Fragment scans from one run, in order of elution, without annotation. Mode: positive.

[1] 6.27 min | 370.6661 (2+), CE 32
# peak_mz	RA [%]
84.0446	5
86.0965	34
101.0704	4
170.5498	6
212.0871	7
218.0872	9
218.5836	4
227.0925	31
227.5899	10
235.0717	3
241.0909	11
241.5887	3
250.0944	4
282.6068	4
283.1075	6
291.1230	11
291.6140	37
292.1133	9
296.6079	4
305.1187	10
305.6115	27
306.1120	5
314.1242	100
314.6259	23
340.1300	4
362.1519	8
370.6664	94
597.2311	4

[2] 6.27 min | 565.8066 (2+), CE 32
# peak_mz	RA [%]
84.0445	11
84.0809	36
110.0719	8
110.0965	9
120.0813	10
129.1024	100
130.0499	12
147.0765	16
155.1181	9
185.0926	14
186.1238	22
213.0878	6
217.0818	6
229.1183	11
234.1082	16
257.1082	8
257.1662	6
419.2241	9
454.2635	9
490.2629	15
498.2880	7
521.7990	59
522.2980	25
543.8118	81
544.3140	42
565.8147	7
589.3295	15
702.4109	9

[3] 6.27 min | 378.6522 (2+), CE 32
# peak_mz	RA [%]
84.0444	20
86.0965	100
101.0712	20
132.1027	5
220.0729	10
226.0724	18
234.0708	6
235.0795	11
242.1512	5
243.1339	6
249.0764	10
270.5993	7
290.1031	9
290.5957	5
299.1068	17
299.6068	10
304.0967	11
313.1055	45
313.5988	15
334.1309	7
334.6283	6
354.0513	7
361.1337	5
363.1442	6
369.6474	9
370.1393	8
378.6532	18
467.1332	13

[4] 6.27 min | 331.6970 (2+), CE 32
# peak_mz	RA [%]
60.0554	6
70.0652	16
81.0695	9
85.0649	8
91.0536	7
93.0699	7
95.0850	8
105.0701	7
109.0637	6
110.0722	20
112.0869	14
129.0708	8
156.0767	18
156.5923	9
157.1068	13
175.1186	60
277.1393	7
292.6606	17
304.6837	27
305.1819	7
312.1781	100
313.1790	10
313.6866	92
314.1879	36
322.6910	75
323.1963	24
331.6947	15
338.1937	7

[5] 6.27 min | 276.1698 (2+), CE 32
# peak_mz	RA [%]
52.2562	27
52.7408	24
68.8127	27
75.2918	24
84.0803	100
107.0856	35
112.1126	26
127.0751	82
135.0817	51
187.0968	35
235.1558	56
236.8833	29
249.1545	47
258.1589	94
261.8967	27
267.1624	55
335.2296	63
353.2384	30

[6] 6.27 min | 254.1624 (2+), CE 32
# peak_mz	RA [%]
69.0697	7
70.0652	14
112.0868	9
114.1028	13
116.0843	5
132.0790	5
145.0865	8
149.1069	7
158.1136	23
158.6139	5
165.1212	5
167.1174	25
175.1182	6
179.1183	5
180.1068	21
187.1144	12
189.1133	6
201.1143	7
214.1572	44
214.6587	11
223.1622	35
223.6639	6
227.1479	10
236.1520	100
236.6537	24
245.1573	85
245.6592	18
254.1617	19

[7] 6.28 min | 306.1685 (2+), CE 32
# peak_mz	RA [%]
84.0441	14
84.0806	4
86.0965	100
87.0999	5
110.0712	45
130.0496	28
138.0675	5
141.1027	19
148.0622	6
159.0919	8
166.0599	5
187.0860	6
195.0871	6
213.0986	73
214.1006	8
216.0461	13
219.8686	7
226.0866	8
237.1336	11
246.8967	4
272.1726	9
273.6852	5
291.9266	6
312.1671	19
417.3080	11
435.3210	4
498.2438	13
499.2429	5

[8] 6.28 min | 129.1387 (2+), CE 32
# peak_mz	RA [%]
55.0544	2
56.0499	2
58.0657	2
70.0655	2
83.0595	3
83.0691	4
84.0445	45
84.0808	29
96.9381	5
97.0043	6
112.1124	24
113.0193	18
114.9480	3
115.0147	100
127.0347	22
129.1384	17
132.9595	3
133.0253	10

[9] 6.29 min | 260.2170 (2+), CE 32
# peak_mz	RA [%]
58.0655	21
84.0809	23
98.0964	4
99.0797	4
112.1122	28
138.6246	5
148.1115	4
157.1182	4
168.9240	5
183.9113	7
185.9275	4
203.9360	4
205.1228	4
213.9193	3
213.9594	7
214.1707	14
223.1749	9
227.9373	7
231.9695	5
242.1492	6
251.7038	100
252.2058	30
252.7099	7
260.2206	54
374.2643	4
391.2962	25
392.2959	4
462.3687	8

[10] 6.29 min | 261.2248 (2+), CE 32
# peak_mz	RA [%]
58.0653	20
84.0808	20
98.0961	4
112.1121	24
144.1276	4
171.1170	2
189.1272	2
201.1802	7
207.1366	3
214.1694	3
214.6721	2
215.1772	10
224.1824	9
252.2052	11
252.7114	100
253.2133	26
261.2246	57
303.2324	5
376.2838	4
392.3011	3
393.3104	24
394.3158	5
464.3849	8

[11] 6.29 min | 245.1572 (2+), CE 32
# peak_mz	RA [%]
69.0699	10
70.0652	25
112.0875	10
114.1026	18
116.0844	7
120.0808	15
123.0919	5
132.0797	6
138.0784	5
145.0854	11
149.1071	6
158.1138	25
167.1176	14
171.1012	5
175.1210	7
180.1073	21
183.9129	8
187.1147	15
194.1236	5
201.1141	4
214.1570	34
214.6600	8
223.1627	12
227.0848	7
227.1478	7
236.1519	100
236.6536	23
245.1562	33

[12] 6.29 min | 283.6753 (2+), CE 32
# peak_mz	RA [%]
60.0447	88
70.0650	8
72.9337	3
81.0701	6
84.0813	5
89.0595	4
97.1255	3
107.4851	4
110.0713	5
143.1544	5
218.6311	8
225.6396	8
234.1484	5
251.6734	20
265.6701	30
266.1677	10
268.9243	9
268.9828	8
274.6739	100
275.1738	23
283.6791	20
301.0582	20
416.2793	10
434.2874	16
461.3017	57
462.3032	10
479.3094	43
480.3186	9

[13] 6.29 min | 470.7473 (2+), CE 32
# peak_mz	RA [%]
70.0652	11
74.0603	33
84.0447	39
84.0812	20
86.0965	14
102.0549	26
106.0487	11
110.0712	96
120.0815	16
129.1026	15
140.0700	23
147.0766	10
168.0659	23
185.0927	20
201.1259	10
203.1036	91
231.0968	47
297.1885	15
315.1997	13
452.7303	11
455.5379	11
455.8922	9
461.7403	12
462.2340	16
470.7469	32
623.3567	16
710.3962	100
711.3974	24

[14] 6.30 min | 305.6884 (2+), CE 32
# peak_mz	RA [%]
84.0444	44
84.0811	9
85.0286	9
86.0967	10
102.0552	15
110.0709	6
130.0501	100
131.0538	5
148.0603	21
209.1631	5
213.0990	8
218.8681	8
220.8838	5
226.0833	4
233.1599	8
255.6722	7
273.6797	13
274.1817	5
287.6787	9
334.2385	11
352.2508	6
399.2988	8
400.2980	7
417.3109	53
418.3085	14
427.2921	8
435.3193	16
462.3300	6

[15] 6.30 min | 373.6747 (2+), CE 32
# peak_mz	RA [%]
54.3968	36
68.6128	41
78.9154	34
86.0962	100
110.0713	49
127.2222	38
129.1029	50
216.0750	41
216.8609	34
373.6744	59

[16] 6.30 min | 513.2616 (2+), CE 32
# peak_mz	RA [%]
72.0808	8
84.0445	6
110.0714	100
111.0749	3
112.0872	5
115.0863	4
130.0659	5
159.0924	10
195.0856	4
213.0978	35
241.0827	5
380.1567	3
397.1826	3
415.1936	9
448.7387	4
461.7483	5
475.7447	10
476.2445	4
504.2552	8
504.7536	5
513.2620	79
528.2781	3
686.3596	5
714.3556	10
785.4300	11
786.4310	4
813.4249	15
814.4271	5

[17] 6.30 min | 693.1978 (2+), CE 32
# peak_mz	RA [%]
101.0709	12
102.0550	8
110.0714	36
120.0809	13
129.1023	28
130.0501	9
131.1181	8
136.0758	38
147.0764	10
160.0757	8
178.0877	12
185.1650	13
195.0849	8
203.1017	8
223.1077	100
224.1103	17
231.0974	11
242.1499	7
251.1026	36
252.1045	7
350.1702	9
745.8643	11
746.1176	10
778.3809	8
778.6388	16
803.4071	12
957.1063	7
957.4688	8

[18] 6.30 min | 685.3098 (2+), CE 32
# peak_mz	RA [%]
110.0715	42
112.1124	8
129.1025	11
136.0750	22
147.0768	7
156.0770	7
166.0867	5
175.1181	5
209.1295	8
227.1395	27
235.1435	11
253.0912	7
462.2751	6
590.3304	7
592.7963	5
637.2924	6
653.3235	5
654.2981	6
654.8071	8
662.7993	5
663.3148	100
663.8188	51
664.2993	5
673.5484	6
679.3249	7
705.3577	6
842.4269	6
1071.5067	5

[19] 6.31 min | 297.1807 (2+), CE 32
# peak_mz	RA [%]
84.0446	11
84.0806	3
102.0547	3
130.0500	24
148.0600	5
226.6500	4
233.1613	2
265.0211	8
266.9944	2
273.6779	3
281.0512	25
283.0313	18
298.9823	2
299.0616	100
300.0588	7
334.2399	4
417.3125	14
418.3138	3

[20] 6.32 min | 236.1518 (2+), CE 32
# peak_mz	RA [%]
69.0701	8
70.0653	18
112.0871	9
114.1028	11
116.0838	8
123.0918	5
132.0799	4
133.0871	5
138.0778	4
145.0865	15
149.1073	6
158.1133	37
165.1222	5
170.1130	6
171.1015	5
175.1198	8
180.1080	22
180.6090	4
187.1144	13
194.1247	5
201.1151	5
207.0705	5
214.1573	25
214.6592	9
222.9747	8
223.0638	25
227.1480	8
236.1527	100

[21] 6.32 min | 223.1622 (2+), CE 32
# peak_mz	RA [%]
207.0323	10
209.0112	3
223.1628	6
225.0429	100
226.0442	2
227.0215	9

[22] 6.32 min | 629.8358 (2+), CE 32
# peak_mz	RA [%]
101.0704	4
110.0730	7
110.0964	15
127.0869	5
129.1022	51
130.0497	10
136.0754	7
147.0766	12
186.1234	13
211.1074	4
217.0814	4
228.1339	6
234.1080	11
235.1435	4
240.1341	4
256.1271	4
419.2215	4
490.2581	7
496.2460	6
526.2899	5
534.8034	4
598.8409	10
599.3317	23
599.8242	9
607.8415	100
608.3396	56
609.3245	5
708.3950	5

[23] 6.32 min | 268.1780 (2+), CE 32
# peak_mz	RA [%]
84.0807	4
110.0718	13
145.5677	2
173.7822	2
176.7678	2
227.1658	5
236.1708	29
236.2205	3
236.6704	9
245.1755	100
245.6768	24
246.1755	2
253.8826	2
268.1781	49
380.2885	5
434.2938	2
461.3011	10
479.3101	4

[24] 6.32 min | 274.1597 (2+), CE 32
# peak_mz	RA [%]
110.0722	20
156.0762	8
163.1048	6
167.0350	6
177.1025	9
184.1103	11
184.6123	6
186.1079	12
193.1147	11
198.1046	6
200.1043	6
207.1121	8
207.6147	5
209.1120	5
216.1196	7
219.1485	12
224.1430	11
233.1463	66
233.6514	15
242.1513	100
242.6531	29
247.1438	11
256.1492	70
256.6507	27
259.9038	7
265.1549	89
265.2197	5
265.6555	23

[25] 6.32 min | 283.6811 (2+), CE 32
# peak_mz	RA [%]
60.0448	10
69.0693	3
70.0652	5
92.0969	3
106.0495	4
107.0862	3
110.0708	7
112.0871	3
125.9559	3
209.6254	5
218.6316	12
225.6399	5
232.1423	4
251.6741	20
252.1752	8
265.6704	35
266.1697	11
268.9845	4
274.6754	100
275.1777	27
283.6804	39
286.0132	5
301.0588	18
302.0608	4
461.3059	5

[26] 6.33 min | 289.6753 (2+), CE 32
# peak_mz	RA [%]
74.0236	20
74.0596	6
84.0809	18
88.0392	54
100.0761	8
116.0344	29
134.0450	100
142.0079	6
184.9553	6
200.1549	12
213.1655	7
217.1439	6
235.6748	7
239.6576	21
240.1565	8
244.6755	7
248.6620	46
249.1650	12
257.6689	19
280.6727	12
289.6732	24
334.2350	21
399.2959	18
417.3116	69
418.3140	16
427.2991	31
428.2984	10

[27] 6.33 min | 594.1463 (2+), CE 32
# peak_mz	RA [%]
84.0446	49
84.0809	27
86.0965	100
101.0710	19
102.0553	19
110.0715	47
129.1024	33
130.0500	26
136.0756	24
140.0703	13
147.0766	26
185.0924	9
185.1654	40
187.1443	9
197.1296	8
203.1035	7
213.1609	10
215.1379	12
231.0962	9
310.1408	7
460.2831	11
663.3375	8
666.3245	7
666.5408	12
666.9449	11
667.1475	8
681.6407	7
687.3623	7

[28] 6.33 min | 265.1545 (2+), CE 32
# peak_mz	RA [%]
70.0652	14
71.0684	5
110.0709	2
116.0707	97
117.0741	88
118.0754	78
120.0809	100
121.0843	73
122.0877	44
122.1081	2
202.9859	3
220.9946	4
233.1456	8
242.1535	9
242.6508	3
256.1505	7

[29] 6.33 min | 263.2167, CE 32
# peak_mz	RA [%]
70.0653	10
116.0707	100
120.0809	92

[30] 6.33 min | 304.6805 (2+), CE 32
# peak_mz	RA [%]
81.0700	11
84.0445	41
84.0808	14
99.0804	10
102.0554	14
110.0711	8
130.0500	49
201.8687	7
202.8767	8
218.8684	26
220.8840	11
232.1518	7
240.6620	12
254.6654	19
255.1632	7
259.1468	13
263.6664	24
264.1709	10
272.6756	17
277.6670	16
286.6714	40
287.1737	22
295.6753	100
296.1765	21
332.2189	8
415.2933	17
425.2756	7
433.3079	8

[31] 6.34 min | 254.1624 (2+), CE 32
# peak_mz	RA [%]
62.4044	4
69.0702	5
70.0651	9
87.0797	4
112.0866	8
112.8940	4
114.1032	11
145.0862	9
158.1137	21
167.1186	27
171.1032	6
175.1192	5
180.1077	11
187.1159	10
196.1189	5
214.1576	37
214.6615	9
223.1626	26
223.6658	5
236.1519	100
236.6535	23
245.1570	53
245.6592	14
272.9944	5

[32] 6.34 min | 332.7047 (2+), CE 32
# peak_mz	RA [%]
71.3123	23
84.0806	44
90.0356	30
110.0716	63
115.0511	25
155.1192	29
156.0766	80
183.1117	40
301.0872	80
305.6898	68
312.1750	30
314.6903	41
315.1939	64
319.0940	99
323.7002	79
332.7056	100
336.9301	33
595.3573	24

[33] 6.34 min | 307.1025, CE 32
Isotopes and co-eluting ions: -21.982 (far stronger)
# peak_mz	RA [%]
132.8571	2
149.0688	2
158.0184	7
159.0473	11
160.0343	5
177.0572	3
216.0480	30
220.8750	2
268.8972	2
307.1017	100

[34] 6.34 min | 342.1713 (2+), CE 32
# peak_mz	RA [%]
70.0653	7
84.0444	13
86.0964	53
88.0399	6
110.0712	59
112.0876	7
115.0873	6
141.1028	9
156.0768	91
156.1018	8
159.0938	23
166.0621	7
170.0619	4
183.1131	10
201.1234	100
202.1258	8
213.0993	20
229.1171	8
237.1355	10
241.1158	4
269.1622	12
312.1686	10
334.6793	11
340.1977	6
397.1816	20
404.2726	4
455.2251	26
510.2715	5

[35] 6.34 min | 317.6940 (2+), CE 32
# peak_mz	RA [%]
67.0545	5
81.0701	9
84.0808	31
91.0545	6
93.0697	9
95.0854	5
105.0692	6
110.0713	98
119.0864	5
129.1020	21
130.0858	8
136.0879	8
145.1015	7
147.1152	16
156.0766	30
161.0966	5
171.1155	5
248.1491	6
266.1612	31
284.1715	55
285.1773	5
290.6784	19
291.1813	8
297.1849	10
299.6830	100
300.1863	35
308.6888	49
309.1914	21

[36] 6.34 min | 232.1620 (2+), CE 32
# peak_mz	RA [%]
55.0546	31
69.0700	13
84.0809	72
85.0285	23
86.0965	21
93.0699	21
131.1201	13
152.1263	23
160.1228	15
165.1143	30
166.1226	39
167.1123	24
174.1204	56
183.9124	36
187.1646	14
188.1173	100
188.6181	16
192.1564	46
193.1267	25
201.1626	36
202.1300	22
209.1595	15
214.1512	98
214.6531	25
217.9544	14
223.1568	81
223.6572	27
391.2591	26

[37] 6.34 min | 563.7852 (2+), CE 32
# peak_mz	RA [%]
83.0603	3
84.0445	5
86.0965	4
110.0714	94
111.0749	3
130.0657	6
159.0924	8
195.0872	5
203.1018	7
213.0982	38
231.0976	6
251.1124	3
269.1251	4
312.1675	3
448.7404	5
512.2744	5
516.2422	8
526.2691	9
526.7732	4
563.7856	100
629.3330	3
787.4124	4
815.4071	9
816.4072	4
886.4765	10
887.4765	4
914.4744	16
915.4768	6

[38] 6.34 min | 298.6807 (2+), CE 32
# peak_mz	RA [%]
72.7149	5
73.0464	6
84.0805	7
84.3188	5
88.0389	13
134.0448	11
248.6599	7
257.6686	8
265.0210	12
266.0211	20
267.0060	6
267.9991	6
280.6679	10
281.0511	58
282.0515	33
283.0412	33
284.0314	31
285.0262	14
289.6742	20
301.0594	100
417.3110	8

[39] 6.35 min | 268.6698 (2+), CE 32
# peak_mz	RA [%]
56.4322	19
62.4253	19
72.0230	21
76.0392	42
80.9908	18
81.0701	42
84.0807	35
104.7295	20
110.0719	20
112.1114	31
245.1739	100
245.6765	52
251.7032	29
259.7036	31
260.7075	33
415.2959	44
461.3047	39

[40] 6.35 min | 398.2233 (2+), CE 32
# peak_mz	RA [%]
70.0652	100
86.0966	8
98.0602	4
110.0712	16
116.0708	7
126.0549	8
132.5898	8
167.1182	5
181.1158	20
181.6171	4
195.1126	30
201.1221	13
213.1235	32
215.6855	3
229.6439	3
243.5856	5
243.6392	64
244.1405	13
264.1714	5
292.1644	34
292.6693	6
310.1770	4
361.2225	8
389.2168	45
390.2179	8
458.2792	4
486.2644	11
583.3209	7

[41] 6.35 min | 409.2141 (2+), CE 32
# peak_mz	RA [%]
62.1786	4
70.0652	100
84.0810	6
98.0600	24
110.0720	6
126.0553	31
167.1196	9
195.1142	14
213.1254	6
244.1956	4
302.7829	7
312.1664	10
332.1577	5
360.6879	48
361.1946	8
390.5892	5
407.2292	5
409.2130	85
429.2132	11
526.2689	23
623.3188	50
624.3094	10
720.3689	20
792.1406	5

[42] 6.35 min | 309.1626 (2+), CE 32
# peak_mz	RA [%]
81.0701	22
84.0447	9
84.0810	26
99.0808	16
110.0712	100
135.0453	19
137.0449	13
147.1136	10
156.0773	22
190.8732	11
208.8825	14
218.8685	16
236.8757	9
245.6462	10
250.6472	9
251.6566	9
262.8948	18
266.1635	8
268.1529	14
277.1601	18
284.1711	14
291.1507	31
291.6521	10
299.6828	36
300.1538	44
300.6776	23
302.8136	9
481.3311	8

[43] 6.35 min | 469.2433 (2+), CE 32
# peak_mz	RA [%]
70.0653	13
72.0805	8
84.0446	100
84.0806	38
86.0961	20
88.0385	14
101.0703	17
102.0548	9
110.0713	85
120.0808	26
129.0657	11
129.1026	21
136.0753	9
181.0598	16
199.0706	10
201.1261	14
209.1389	10
227.1396	18
280.4669	8
444.9023	12
462.5790	54
462.9123	28
463.2401	10
469.2405	15
498.7907	9
507.8029	10
562.8199	12
571.8225	12

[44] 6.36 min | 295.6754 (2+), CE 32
# peak_mz	RA [%]
84.0445	46
84.9588	21
129.3838	21
130.0501	100
146.6333	20
190.8738	43
195.8782	30
201.8650	22
208.8825	46
218.8677	34
236.8794	73
250.8952	64
254.8871	29
268.9041	50
281.9100	47
396.7220	24
415.2939	30

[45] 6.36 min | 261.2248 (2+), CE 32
# peak_mz	RA [%]
58.0654	19
81.0699	2
84.0810	20
85.0284	4
86.0968	5
98.0962	4
112.1120	26
113.1152	2
120.0810	3
129.1387	2
144.1276	3
174.9718	3
201.1800	7
207.1402	2
215.1776	9
215.6777	3
224.1830	9
243.1384	2
252.2080	6
252.7115	100
253.2134	31
261.2252	61
303.2330	4
336.2547	2
376.2853	6
393.3120	28
394.3141	6
464.3867	7

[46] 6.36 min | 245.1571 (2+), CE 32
# peak_mz	RA [%]
58.7071	6
59.0863	6
70.0654	84
86.0965	70
98.0603	14
113.0351	23
120.0810	100
154.0748	16
164.8996	8
183.9112	34
185.9275	6
199.9462	11
202.8739	6
203.8817	6
212.9511	7
213.9621	15
217.1378	17
217.9570	16
218.8709	16
220.8844	10
231.0493	9
231.9740	9
236.1528	11

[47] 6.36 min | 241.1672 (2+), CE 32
# peak_mz	RA [%]
55.0546	17
84.0808	27
86.0961	7
131.1201	7
145.1176	7
152.1256	12
165.1154	13
166.1228	25
167.1119	15
174.1198	23
183.9128	11
187.1633	12
188.1174	65
188.6190	13
192.1574	9
201.1617	28
201.6637	8
202.1322	15
209.1596	8
210.1674	8
214.1514	28
214.6514	7
223.1567	100
223.6582	22
232.1616	31
232.6634	7
347.2681	8
391.2590	19

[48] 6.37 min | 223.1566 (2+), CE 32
# peak_mz	RA [%]
84.0809	4
165.1146	3
174.1207	5
188.1176	7
207.0324	12
209.0120	4
214.1515	10
214.6526	3
225.0431	100
226.0431	2
227.0221	9
391.2572	2

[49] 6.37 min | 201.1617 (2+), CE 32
# peak_mz	RA [%]
84.0806	10
84.9598	20
86.0964	12
93.0701	11
99.0804	9
100.9907	7
106.9436	6
108.9596	11
125.1198	5
139.1177	25
145.1174	8
152.1250	13
154.9644	10
155.0383	19
156.1024	5
159.0134	44
166.1225	16
171.1342	22
171.6339	4
173.0490	81
178.1603	14
187.0202	13
191.0600	20
192.1569	100
192.6590	23
201.1626	7
291.2432	9
338.2852	9

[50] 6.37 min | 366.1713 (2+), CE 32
# peak_mz	RA [%]
56.0498	11
72.0808	41
76.5266	7
84.0444	60
84.0808	8
88.0396	7
90.0549	17
110.0714	100
136.0764	15
138.0562	8
170.0465	9
187.0734	6
205.0815	23
209.1383	10
237.1385	6
250.1458	6
263.1434	11
273.1346	8
284.1023	8
299.6314	7
301.1338	27
321.6482	40
322.1490	13
384.1651	12
400.1970	14
428.1954	21
472.7625	6
604.2723	7

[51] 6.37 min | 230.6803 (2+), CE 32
# peak_mz	RA [%]
51.0784	15
72.9929	15
81.0691	25
84.0809	25
84.9595	30
86.0962	33
112.1117	34
116.0713	50
116.3873	17
117.0738	38
118.0771	18
144.9993	21
170.9157	23
171.0139	19
174.9003	24
184.9700	18
188.9248	18
198.9845	30
199.0240	20
199.1459	29
200.1527	17
203.0202	27
213.1641	100
217.0300	61
222.1569	51
302.8057	21

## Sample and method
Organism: Homo sapiens
Mass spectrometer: Thermo Q Exactive HF-X Orbitrap
Study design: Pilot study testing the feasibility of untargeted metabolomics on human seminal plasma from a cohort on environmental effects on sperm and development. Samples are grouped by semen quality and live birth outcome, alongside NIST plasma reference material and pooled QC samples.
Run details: clinical group: normal semen quality; material: seminal plasma; birth outcome: Not-live birth; chromatography: Reversed phase; Acquity UPLC HSS T3 C18 (100 x 2.1mm, 1.8um)
Data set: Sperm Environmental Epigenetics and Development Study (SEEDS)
